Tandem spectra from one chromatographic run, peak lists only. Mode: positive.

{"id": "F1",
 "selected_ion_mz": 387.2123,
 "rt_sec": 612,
 "peaks": [[385.257, 100], [341.187, 25], [283.154, 17], [342.038, 16], [342.190, 15], [206.184, 14], [345.273, 13], [330.333, 12], [289.282, 11], [339.342, 11]]}

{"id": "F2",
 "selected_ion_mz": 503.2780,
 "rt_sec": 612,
 "peaks": [[503.281, 100], [501.342, 19], [259.082, 6], [341.227, 6], [360.880, 5], [436.978, 5], [255.231, 5], [319.130, 5], [501.303, 5], [136.075, 5], [483.229, 4], [458.350, 4], [416.431, 4], [457.203, 4], [458.276, 4], [399.238, 4], [457.279, 4], [430.338, 3], [459.289, 3], [481.743, 3]]}

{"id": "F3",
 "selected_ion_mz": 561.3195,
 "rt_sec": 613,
 "peaks": [[559.379, 100], [561.327, 98], [559.522, 18], [515.314, 12], [310.310, 6], [558.457, 6], [557.245, 5], [544.445, 4], [192.116, 4], [281.240, 4], [225.107, 4], [282.280, 4], [125.091, 4], [327.328, 4], [457.270, 3], [499.357, 3], [98.982, 3], [124.088, 3], [559.013, 3]]}

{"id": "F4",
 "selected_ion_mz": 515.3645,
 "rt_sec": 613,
 "peaks": [[513.387, 100], [133.021, 40], [513.506, 35], [512.504, 33], [378.290, 17], [513.254, 17], [500.412, 15], [151.038, 14], [242.845, 14], [87.042, 13], [392.717, 12], [471.294, 12], [513.317, 11]]}

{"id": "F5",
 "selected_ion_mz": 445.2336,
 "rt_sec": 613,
 "peaks": [[443.297, 100], [443.340, 77], [399.265, 40], [224.815, 34], [225.048, 28], [190.101, 27], [442.323, 27], [83.084, 24], [341.195, 23], [399.232, 23], [371.154, 20]]}

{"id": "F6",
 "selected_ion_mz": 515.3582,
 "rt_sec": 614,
 "peaks": [[515.356, 100], [513.382, 19], [513.349, 13], [469.310, 10], [512.510, 9], [513.501, 6], [380.467, 6], [446.101, 6], [496.343, 5], [475.277, 5], [212.208, 4], [447.020, 4], [265.111, 4], [479.332, 4], [221.073, 4], [371.207, 4], [283.271, 4], [474.264, 4], [449.283, 3], [503.196, 3], [513.249, 3]]}

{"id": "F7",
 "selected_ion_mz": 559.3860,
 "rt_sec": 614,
 "peaks": [[559.384, 100], [87.044, 16], [516.326, 10], [457.280, 9], [557.377, 8], [537.068, 8], [469.323, 8], [388.228, 7], [447.349, 6], [452.906, 6], [115.077, 5], [151.073, 5], [515.317, 5], [305.287, 5], [556.329, 5], [353.229, 5], [557.877, 5], [556.387, 5], [189.077, 4], [222.977, 4], [241.105, 4], [479.338, 4]]}

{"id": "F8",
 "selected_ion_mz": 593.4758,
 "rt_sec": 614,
 "peaks": [[593.482, 100], [478.161, 13], [591.374, 12], [310.318, 8], [590.375, 8], [372.996, 6], [591.336, 6], [327.338, 6], [545.240, 6], [398.248, 6], [485.360, 6], [537.250, 5], [563.250, 5], [536.589, 5], [338.341, 4], [525.291, 4], [557.233, 4], [218.098, 4], [311.314, 4], [337.193, 4], [591.016, 4]]}

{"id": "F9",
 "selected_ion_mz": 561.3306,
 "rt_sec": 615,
 "peaks": [[559.380, 100], [561.323, 85], [515.324, 28], [559.536, 17], [165.090, 13], [558.447, 11], [534.560, 9], [457.269, 6], [559.275, 6], [77.057, 6], [539.763, 5], [558.385, 5], [183.062, 5], [430.371, 5], [281.298, 4], [501.315, 4], [265.259, 4], [124.088, 4], [522.987, 4], [429.382, 4], [479.322, 4], [516.304, 4]]}

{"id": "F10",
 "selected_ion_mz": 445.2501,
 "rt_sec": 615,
 "peaks": [[443.335, 100], [399.245, 54], [259.817, 36], [443.249, 24], [237.144, 23], [443.217, 22], [278.963, 21], [141.165, 20], [401.109, 18], [203.105, 17], [355.227, 17]]}

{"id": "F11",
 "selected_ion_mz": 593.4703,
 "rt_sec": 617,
 "peaks": [[593.478, 100], [590.353, 11], [591.371, 7], [247.177, 6], [276.132, 6], [457.333, 6], [510.028, 6], [108.084, 5], [590.529, 5], [257.244, 5], [590.558, 5], [289.027, 4], [579.556, 4], [149.133, 4], [320.974, 4], [213.159, 4], [486.315, 4], [427.129, 3], [479.288, 3], [510.134, 3], [310.305, 3], [409.840, 3]]}

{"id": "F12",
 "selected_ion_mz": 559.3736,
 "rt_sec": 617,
 "peaks": [[559.381, 100], [557.440, 19], [346.051, 10], [501.501, 9], [280.221, 8], [556.537, 8], [557.367, 8], [323.189, 7], [352.760, 7], [515.307, 7], [345.409, 7], [441.326, 7], [482.357, 7], [283.266, 7], [549.383, 6], [515.348, 6], [557.316, 6], [178.095, 6], [516.303, 6], [547.375, 6], [317.295, 6], [400.232, 5]]}

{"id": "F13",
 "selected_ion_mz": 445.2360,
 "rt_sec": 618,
 "peaks": [[443.299, 100], [399.235, 53], [443.334, 40], [400.245, 31], [436.394, 21], [427.353, 19], [441.422, 19], [443.018, 18], [330.175, 16], [341.192, 16], [443.521, 15], [383.208, 14]]}

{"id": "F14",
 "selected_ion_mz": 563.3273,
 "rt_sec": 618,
 "peaks": [[561.324, 100], [310.312, 23], [515.321, 14], [560.395, 10], [563.319, 6], [561.230, 6], [283.281, 5], [516.330, 5], [263.239, 4], [285.127, 4], [175.147, 4], [282.280, 4], [313.199, 4], [457.295, 4], [504.298, 4], [549.458, 4], [415.224, 4], [487.319, 4], [115.074, 4], [165.098, 4], [266.256, 4], [233.171, 3]]}

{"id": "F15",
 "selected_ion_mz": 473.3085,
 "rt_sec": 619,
 "peaks": [[471.328, 100], [267.175, 9], [98.984, 7], [428.987, 6], [387.047, 6], [221.137, 5], [471.462, 5], [201.009, 5], [310.035, 5], [104.988, 5]]}

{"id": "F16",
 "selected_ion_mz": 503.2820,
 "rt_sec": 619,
 "peaks": [[503.284, 100], [458.287, 11], [501.329, 9], [252.166, 5], [466.835, 5], [367.104, 5], [501.376, 4], [286.078, 4], [361.345, 4], [462.990, 4], [168.072, 3], [429.057, 3], [437.190, 3], [130.064, 3], [500.528, 3]]}

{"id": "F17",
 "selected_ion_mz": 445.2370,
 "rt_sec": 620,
 "peaks": [[445.239, 100], [443.327, 14], [399.245, 11], [415.293, 8], [341.193, 7], [378.302, 6], [295.191, 6], [182.094, 5], [387.195, 4], [110.106, 4], [443.226, 4]]}

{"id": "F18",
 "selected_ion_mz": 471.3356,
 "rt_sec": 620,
 "peaks": [[471.331, 100], [277.079, 6], [415.383, 6], [451.006, 5], [468.346, 5], [468.247, 5], [337.239, 4], [469.302, 4], [430.985, 4]]}

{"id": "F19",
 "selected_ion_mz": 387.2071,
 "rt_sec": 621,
 "peaks": [[385.257, 100], [341.193, 23], [273.060, 22], [293.183, 19], [371.240, 14], [120.000, 13], [369.219, 13], [162.992, 12], [384.241, 12]]}

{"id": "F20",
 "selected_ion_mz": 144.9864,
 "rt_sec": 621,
 "peaks": [[121.965, 100], [144.983, 58], [131.962, 11], [123.963, 10], [121.836, 8], [117.978, 4]]}

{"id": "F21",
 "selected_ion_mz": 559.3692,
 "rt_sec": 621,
 "peaks": [[165.090, 100], [515.302, 92], [504.568, 85], [125.086, 67], [556.353, 67], [166.084, 56], [515.352, 56], [457.277, 52], [269.137, 43], [411.266, 43], [145.082, 41], [557.381, 41], [301.140, 39], [140.045, 33], [539.775, 33], [205.195, 31], [261.171, 31], [340.989, 31], [473.263, 28], [543.388, 26]]}

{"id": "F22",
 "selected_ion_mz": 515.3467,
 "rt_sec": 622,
 "peaks": [[515.354, 100], [206.121, 8], [183.097, 7], [87.978, 6], [513.388, 6], [286.903, 6], [87.043, 5], [137.055, 5], [256.265, 5], [512.401, 5], [283.260, 5], [513.335, 5], [298.244, 4], [388.298, 4], [473.268, 4]]}

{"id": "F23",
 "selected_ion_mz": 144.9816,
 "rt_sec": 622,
 "peaks": [[121.966, 100], [144.982, 29], [131.961, 13]]}

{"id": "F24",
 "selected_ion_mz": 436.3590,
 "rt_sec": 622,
 "peaks": [[98.983, 100], [116.995, 29], [267.172, 6], [172.984, 5], [269.153, 5], [167.047, 4], [90.977, 4], [363.998, 4]]}

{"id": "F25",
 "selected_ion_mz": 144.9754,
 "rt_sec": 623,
 "peaks": [[121.966, 100], [131.962, 15], [117.979, 4], [123.965, 3], [133.953, 3]]}

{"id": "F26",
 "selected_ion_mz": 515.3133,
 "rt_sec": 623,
 "peaks": [[513.337, 100], [284.241, 70], [345.776, 58], [180.100, 50], [427.257, 46], [274.272, 44], [375.173, 44], [370.227, 42], [181.978, 40], [467.400, 40], [513.288, 40], [459.357, 34], [257.260, 32]]}

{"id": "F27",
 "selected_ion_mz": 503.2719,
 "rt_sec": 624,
 "peaks": [[501.327, 100], [501.378, 80], [457.275, 69], [326.315, 46], [401.178, 42], [445.239, 41], [485.327, 35], [399.240, 33], [500.367, 32], [280.209, 31], [496.232, 30], [500.411, 30], [122.065, 26], [324.325, 25], [458.285, 25]]}

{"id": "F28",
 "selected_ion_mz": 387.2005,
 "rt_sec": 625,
 "peaks": [[387.198, 100], [385.258, 21], [385.293, 9], [240.233, 7], [368.166, 6], [341.185, 6], [250.145, 5]]}

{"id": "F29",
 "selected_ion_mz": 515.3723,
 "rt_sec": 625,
 "peaks": [[513.392, 100], [281.072, 52], [384.059, 52], [513.530, 43], [479.336, 40], [493.244, 40], [457.347, 37], [469.315, 35], [489.827, 35], [142.994, 30], [262.087, 29], [504.249, 29], [187.104, 27], [469.272, 25], [512.501, 25]]}

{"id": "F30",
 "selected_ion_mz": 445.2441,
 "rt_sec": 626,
 "peaks": [[443.335, 100], [443.299, 93], [399.224, 34], [443.227, 34], [398.940, 28], [400.239, 25], [262.142, 24], [176.152, 22], [341.200, 20], [333.112, 18], [405.968, 16]]}

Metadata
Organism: Homo sapiens
MS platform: maXis impact HD
Study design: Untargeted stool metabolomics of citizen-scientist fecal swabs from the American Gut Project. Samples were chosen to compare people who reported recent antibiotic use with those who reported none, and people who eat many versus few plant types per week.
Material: stool (fecal swab)
Method: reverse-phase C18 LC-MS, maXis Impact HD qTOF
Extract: 90% ethanol-water
Dataset: American Gut Phase 1 - Metabolomics
Accession: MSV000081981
